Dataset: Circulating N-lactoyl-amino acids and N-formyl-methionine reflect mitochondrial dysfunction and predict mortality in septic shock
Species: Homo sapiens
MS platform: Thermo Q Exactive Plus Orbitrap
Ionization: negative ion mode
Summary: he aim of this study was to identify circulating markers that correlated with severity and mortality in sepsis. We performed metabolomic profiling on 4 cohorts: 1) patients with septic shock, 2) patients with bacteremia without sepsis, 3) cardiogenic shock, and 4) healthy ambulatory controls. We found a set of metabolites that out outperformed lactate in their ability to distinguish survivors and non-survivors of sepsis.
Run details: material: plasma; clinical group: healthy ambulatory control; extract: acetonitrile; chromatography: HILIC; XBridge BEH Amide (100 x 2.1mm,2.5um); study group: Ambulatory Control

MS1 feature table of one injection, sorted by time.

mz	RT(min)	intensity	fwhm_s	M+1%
143.035	2.62	7.4e4	14	-
158.046	2.62	6.5e4	11	-
137.024	2.62	6.5e4	13	-
171.066	2.62	6.3e4	19	-
200.986	2.62	6.1e4	13	-
166.051	2.62	5.6e4	13	-
162.960	2.62	5.3e4	19	-
286.974	2.62	5.0e4	19	-
156.001	2.62	4.8e4	99	-
173.004	2.62	4.5e4	17	-
253.108	2.62	4.3e4	14	-
425.231	2.62	4.0e4	25	-
121.033	2.62	3.8e4	25	-
244.906	2.62	3.4e4	18	-
310.935	2.62	3.3e4	15	-
328.984	2.62	3.1e4	37	-
154.051	2.62	3.0e4	19	-
287.072	2.62	2.9e4	5	-
170.997	2.62	2.7e4	9	-
281.052	2.62	2.7e4	8	-
141.056	2.62	2.5e4	19	-
164.035	2.62	2.5e4	9	-
100.041	2.62	2.4e4	31	-
598.373	2.62	2.4e4	18	-
227.005	2.62	2.4e4	15	-
113.024	2.64	6.0e5	20	6
118.041	2.64	4.4e5	18	-
131.035	2.64	3.2e5	22	-
149.028	2.64	3.0e5	11	8
190.994	2.64	1.3e5	29	-
208.935	2.64	1.2e5	17	-
173.082	2.64	1.1e5	10	-
139.007	2.64	7.7e4	14	-
210.932	2.64	6.1e4	14	-
161.082	2.64	6.1e4	17	-
99.926	2.64	5.6e4	19	-
142.996	2.64	5.3e4	19	-
144.067	2.64	5.2e4	17	-
530.310	2.64	4.9e4	18	-
122.968	2.64	4.8e4	20	-
237.062	2.64	4.7e4	23	-
130.957	2.64	4.5e4	15	-
468.273	2.64	4.0e4	18	-
286.917	2.64	3.8e4	22	-
331.177	2.64	3.6e4	10	-
144.976	2.64	2.8e4	13	-
80.012	2.64	2.8e4	31	-
173.057	2.64	2.7e4	21	-
137.987	2.64	2.6e4	18	-
302.948	2.64	2.5e4	15	-
326.909	2.64	2.4e4	9	-
255.114	2.64	2.4e4	24	-
84.021	2.64	2.3e4	10	-
74.024	2.66	7.6e4	18	-
537.251	2.66	4.3e4	38	-
105.019	2.66	4.1e4	15	-
114.056	2.66	4.0e4	22	-
214.955	2.66	3.9e4	9	-
217.965	2.66	3.9e4	25	-
243.082	2.66	3.9e4	18	-
189.944	2.66	3.5e4	5	-
117.038	2.66	2.7e4	14	-
77.015	2.66	2.7e4	34	-
209.978	2.66	2.6e4	25	-
184.986	2.66	2.5e4	20	-
213.017	2.68	6.4e5	14	7
219.037	2.68	5.1e5	14	-
197.032	2.68	1.2e5	18	-
194.004	2.68	1.2e5	29	-
154.062	2.68	9.9e4	20	-
89.043	2.68	7.3e4	19	-
148.983	2.68	7.3e4	27	-
108.030	2.68	4.1e4	10	-
462.287	2.68	3.4e4	33	-
274.087	2.68	3.3e4	15	-
398.104	2.68	3.0e4	9	-
90.014	2.68	2.8e4	11	-
274.976	2.68	2.8e4	28	-
206.968	2.68	2.6e4	24	-
210.044	2.68	2.5e4	8	-
203.129	2.70	3.5e5	18	12
136.052	2.70	1.9e5	22	-
221.035	2.70	1.7e5	13	-
98.967	2.70	1.2e5	20	-
149.046	2.70	1.1e5	20	-
183.061	2.70	1.0e5	18	-
268.067	2.70	3.3e4	19	-
598.268	2.70	2.9e4	40	-
553.326	2.70	2.7e4	22	-
165.078	2.70	2.6e4	8	-
204.979	2.70	2.6e4	17	-
277.986	2.70	2.6e4	8	-
192.973	2.70	2.4e4	10	-
139.051	2.70	2.3e4	26	-
130.011	2.72	1.5e5	25	-
570.341	2.72	1.5e5	32	-
209.068	2.72	1.5e5	15	19
151.993	2.72	6.1e4	29	-
165.092	2.72	5.4e4	24	-
234.048	2.72	3.3e4	27	-
143.108	2.74	6.5e5	23	-
200.017	2.74	4.7e5	19	-
125.036	2.74	2.9e5	11	-
127.001	2.74	2.1e5	31	-
269.151	2.74	8.9e4	18	-
260.064	2.74	5.1e4	11	-
119.068	2.74	4.6e4	24	-
349.202	2.74	3.4e4	26	-
289.221	2.74	3.4e4	14	-
219.001	2.74	3.1e4	17	-
220.046	2.74	3.0e4	15	-
160.007	2.74	2.8e4	6	-
271.077	2.74	2.7e4	17	-
310.015	2.74	2.6e4	15	-
194.046	2.74	2.4e4	5	-
257.078	2.77	6.4e5	13	10
118.059	2.77	3.5e5	25	-
227.087	2.77	2.6e5	17	-
167.066	2.77	2.3e5	13	-
203.042	2.77	1.4e5	9	-
221.999	2.77	1.2e5	22	-
317.099	2.77	7.1e4	13	-
225.009	2.77	6.3e4	22	-
140.047	2.77	5.9e4	13	-
125.900	2.77	5.9e4	13	-
228.028	2.77	4.4e4	20	-
211.056	2.77	4.3e4	10	-
205.039	2.77	3.9e4	9	-
265.057	2.77	3.6e4	15	-
151.997	2.77	3.6e4	23	-
104.026	2.77	3.3e4	86	-
339.081	2.77	3.2e4	10	-
237.973	2.77	2.9e4	20	-
320.074	2.79	2.8e5	11	15
203.027	2.79	2.3e5	19	-
197.007	2.79	2.3e5	19	-
180.926	2.79	4.3e4	27	-
122.025	2.79	4.1e4	29	-
348.104	2.79	3.6e4	10	-
196.048	2.79	3.5e4	10	-
245.231	2.79	3.2e4	18	-
158.912	2.79	2.7e4	29	-
226.084	2.79	2.5e4	5	-
87.045	2.81	4.0e5	32	-
184.098	2.81	1.1e5	28	-
345.094	2.81	3.9e4	10	-
174.001	2.81	2.7e4	19	-
212.981	2.81	2.6e4	15	-
101.981	2.83	4.2e4	23	-
313.025	2.83	3.0e4	15	-
205.072	2.83	2.8e4	10	-
169.012	2.85	2.7e5	25	-
436.136	2.85	1.9e5	8	24
218.989	2.85	7.4e4	19	-
281.124	2.85	6.9e4	10	-
349.243	2.85	6.6e4	22	-
147.977	2.85	6.5e4	23	-
90.010	2.85	6.1e4	5	-
144.111	2.85	5.8e4	23	-
571.345	2.85	4.2e4	33	-
119.060	2.85	4.1e4	25	-
163.061	2.85	2.9e4	10	-
227.054	2.85	2.6e4	8	-
131.071	2.87	3.7e5	24	-
261.074	2.87	6.8e4	19	-
215.990	2.87	5.1e4	15	-
155.006	2.87	4.3e4	23	-
90.023	2.87	4.2e4	22	-
177.971	2.87	4.1e4	14	-
87.013	2.87	3.8e4	20	-
199.059	2.87	2.4e4	15	-
90.022	2.89	1.1e5	9	-
288.049	2.89	1.0e5	13	-
87.012	2.89	9.8e4	9	-
277.976	2.89	8.2e4	19	-
352.016	2.89	3.6e4	15	-
506.265	2.89	3.6e4	29	-
132.045	2.89	2.6e4	17	-
313.041	2.89	2.4e4	14	-
236.010	2.91	3.2e5	20	-
263.029	2.91	3.1e5	18	13
172.022	2.91	2.5e5	27	-
379.091	2.91	1.7e5	14	19
84.009	2.91	1.5e5	107	-
291.059	2.91	1.1e5	13	-
238.007	2.91	9.5e4	20	-
357.110	2.91	5.6e4	10	-
178.040	2.91	5.3e4	9	-
362.119	2.91	5.2e4	15	-
117.052	2.91	4.5e4	20	-
477.215	2.91	4.4e4	57	44
243.171	2.91	4.4e4	24	-
300.040	2.91	3.4e4	29	-
178.132	2.91	3.0e4	8	-
416.022	2.91	2.9e4	25	-
73.030	2.93	5.3e5	15	-
200.033	2.93	4.9e5	18	-
125.024	2.93	1.2e5	26	-
154.000	2.93	9.6e4	12	-
117.060	2.93	4.7e4	23	-
322.029	2.93	4.0e4	14	-
155.071	2.93	3.6e4	39	-
305.997	2.93	3.5e4	14	-
216.007	2.93	3.3e4	14	-
175.098	2.93	3.3e4	21	-
244.932	2.93	3.1e4	15	-
243.039	2.93	2.8e4	14	-
125.061	2.93	2.4e4	24	-
93.035	2.93	2.3e4	15	-
151.061	2.96	5.4e5	12	6
128.035	2.96	1.4e5	27	-
257.992	2.96	5.6e4	18	-
103.957	2.96	3.3e4	28	-
186.041	2.96	3.2e4	15	-
157.051	2.96	3.0e4	15	-
356.099	2.98	7.6e4	18	-
133.051	2.98	5.1e4	27	-
91.040	2.98	4.3e4	9	-
190.965	2.98	2.9e4	9	-
310.031	2.98	2.8e4	13	-
159.009	2.98	2.4e4	9	-
110.000	2.98	2.3e4	30	-
260.054	3.00	1.5e5	18	13
240.026	3.00	1.0e5	18	-
284.089	3.00	9.3e4	13	-
201.036	3.00	5.2e4	18	-
167.035	3.00	4.0e4	23	-
191.010	3.00	3.3e4	13	-
317.066	3.00	3.1e4	8	-
603.223	3.00	3.1e4	32	-
77.015	3.00	2.9e4	9	-
343.078	3.00	2.9e4	15	-
262.929	3.00	2.6e4	24	-
341.110	3.00	2.5e4	5	-
277.986	3.00	2.4e4	12	-
152.047	3.00	2.4e4	9	-
146.966	3.02	1.4e5	20	-
262.033	3.02	8.7e4	18	-
147.066	3.02	6.8e4	16	-
161.046	3.04	2.3e5	40	9
177.040	3.04	2.0e5	36	-
143.021	3.04	4.0e4	30	-
120.057	3.04	3.7e4	35	-
156.965	3.04	3.3e4	27	-
203.033	3.04	2.9e4	6	-
158.989	3.04	2.9e4	27	-
127.004	3.04	2.6e4	18	-
141.011	3.04	2.5e4	10	-
108.020	3.04	2.3e4	31	-
142.020	3.06	1.9e5	33	-
213.002	3.06	6.2e4	10	-
275.997	3.06	4.8e4	10	-
263.054	3.06	4.2e4	9	-
124.002	3.08	2.6e5	58	-
157.013	3.08	1.9e5	5	-
407.281	3.08	4.0e4	13	-
135.012	3.08	2.8e4	9	-
111.020	3.11	7.5e5	5	-
422.121	3.11	5.7e5	6	19
141.092	3.11	1.9e5	12	10
192.990	3.11	1.9e5	5	-
74.962	3.11	5.7e4	28	-
194.987	3.11	5.3e4	9	-
237.013	3.11	4.1e4	18	-
435.089	3.13	3.9e5	5	15
91.030	3.13	2.7e5	46	-
119.947	3.13	2.1e5	6	-
360.998	3.13	7.2e4	5	-
239.009	3.13	6.0e4	9	-
286.068	3.13	5.8e4	6	-
221.067	3.13	4.8e4	11	-
303.083	3.15	3.8e5	11	-
195.811	3.15	1.5e5	17	-
199.805	3.15	9.7e4	15	-
425.121	3.15	7.7e4	9	-
121.944	3.15	6.9e4	5	-
195.087	3.15	4.6e4	7	-
252.946	3.17	2.4e5	6	-
226.816	3.17	1.4e5	11	-
168.858	3.17	1.3e5	9	-
269.150	3.17	1.2e5	7	-
465.100	3.17	1.1e5	6	-
191.108	3.17	6.9e4	30	-
304.897	3.17	5.7e4	6	-
228.966	3.17	5.5e4	6	-
255.823	3.17	5.1e4	6	-
170.855	3.17	4.2e4	7	-
281.194	3.17	4.1e4	8	-
210.842	3.19	4.9e5	11	-
208.845	3.19	4.4e5	11	-
581.241	3.19	3.7e5	23	36
154.881	3.19	3.5e5	11	-
167.837	3.19	3.3e5	14	-
169.834	3.19	3.2e5	14	-
250.949	3.19	3.1e5	6	-
290.919	3.19	3.0e5	7	-
284.775	3.19	2.9e5	11	-
286.772	3.19	2.6e5	9	-
443.075	3.19	2.0e5	6	-
158.871	3.19	1.8e5	13	-
371.105	3.19	1.7e5	13	-
92.026	3.19	1.6e5	19	-
160.868	3.19	1.5e5	11	-
201.027	3.19	1.5e5	7	-
140.035	3.19	1.3e5	8	-
136.028	3.19	1.2e5	7	-
337.041	3.19	1.1e5	8	-
115.015	3.19	1.1e5	9	-
339.050	3.19	9.3e4	6	-
158.021	3.19	8.4e4	11	-
244.059	3.19	7.7e4	8	-
507.223	3.19	7.5e4	7	-
460.648	3.19	7.2e4	12	-
245.012	3.19	7.1e4	14	-
134.047	3.19	6.5e4	25	-
82.030	3.19	5.4e4	13	-
132.020	3.19	5.4e4	37	-
280.037	3.21	7.7e5	8	-
108.902	3.21	5.9e5	13	-
266.804	3.21	5.0e5	11	-
110.899	3.21	4.3e5	13	-
123.902	3.21	3.7e5	18	-
484.284	3.21	3.4e5	9	-
188.035	3.21	3.1e5	8	-
281.020	3.21	2.8e5	8	-
212.839	3.21	2.7e5	11	-
282.033	3.21	2.7e5	7	-
328.757	3.21	2.6e5	11	-
476.183	3.21	2.5e5	11	-
281.023	3.21	2.3e5	7	-
200.056	3.21	2.2e5	9	-
137.892	3.21	1.9e5	15	-
171.832	3.21	1.8e5	14	-
343.995	3.21	1.5e5	13	-
384.719	3.21	1.3e5	9	-
257.151	3.21	1.2e5	11	-
125.900	3.21	1.2e5	19	-
224.819	3.21	1.1e5	8	-
245.139	3.21	1.0e5	13	-
617.217	3.21	1.0e5	9	39
152.035	3.21	1.0e5	11	-
112.047	3.21	1.0e5	9	-
197.032	3.21	9.9e4	9	-
388.713	3.21	9.2e4	11	-
444.674	3.21	8.3e4	9	-
442.677	3.21	7.8e4	9	-
300.749	3.21	7.8e4	11	-
122.025	3.21	7.7e4	13	-
340.737	3.21	7.6e4	9	-
373.102	3.21	7.1e4	9	-
219.124	3.21	6.6e4	13	-
202.072	3.21	6.5e4	12	-
135.971	3.21	6.4e4	46	-
173.829	3.21	6.0e4	12	-
442.142	3.21	5.9e4	12	-
83.014	3.21	5.5e4	12	-
576.566	3.21	5.4e4	7	-
156.043	3.21	5.3e4	13	-
291.075	3.21	5.2e4	6	-
204.030	3.21	5.2e4	8	-
500.636	3.21	5.1e4	8	-
70.010	3.21	5.0e4	5	-
303.068	3.21	4.9e4	9	-
273.057	3.21	4.8e4	11	-
153.031	3.21	4.7e4	13	-
192.088	3.21	4.1e4	11	-
122.036	3.21	3.8e4	22	-
221.030	3.23	7.2e5	12	12
270.798	3.23	6.0e5	9	-
98.967	3.23	5.3e5	11	-
135.895	3.23	4.2e5	17	-
315.042	3.23	3.9e5	14	-
110.025	3.23	3.4e5	11	-
149.046	3.23	3.3e5	9	-
326.759	3.23	2.9e5	11	-
255.135	3.23	2.3e5	13	-
147.030	3.23	2.2e5	12	-
193.062	3.23	2.0e5	12	-
282.778	3.23	1.9e5	11	-
145.014	3.23	1.9e5	14	-
222.968	3.23	1.6e5	13	-
115.004	3.23	1.5e5	15	-
342.734	3.23	1.4e5	11	-
324.762	3.23	1.4e5	11	-
465.249	3.23	1.3e5	13	37
330.754	3.23	1.3e5	8	-
386.716	3.23	1.3e5	9	-
344.730	3.23	1.2e5	11	-
398.104	3.23	1.2e5	12	-
329.153	3.23	9.9e4	12	-
300.068	3.23	9.2e4	13	-
402.690	3.23	9.1e4	9	-
301.051	3.23	8.3e4	11	-
228.813	3.23	8.2e4	12	-
288.770	3.23	8.1e4	9	-
297.064	3.23	8.1e4	6	-
70.261	3.23	8.0e4	8	-
446.671	3.23	7.9e4	8	-
302.065	3.23	7.7e4	8	-
186.077	3.23	7.4e4	9	-
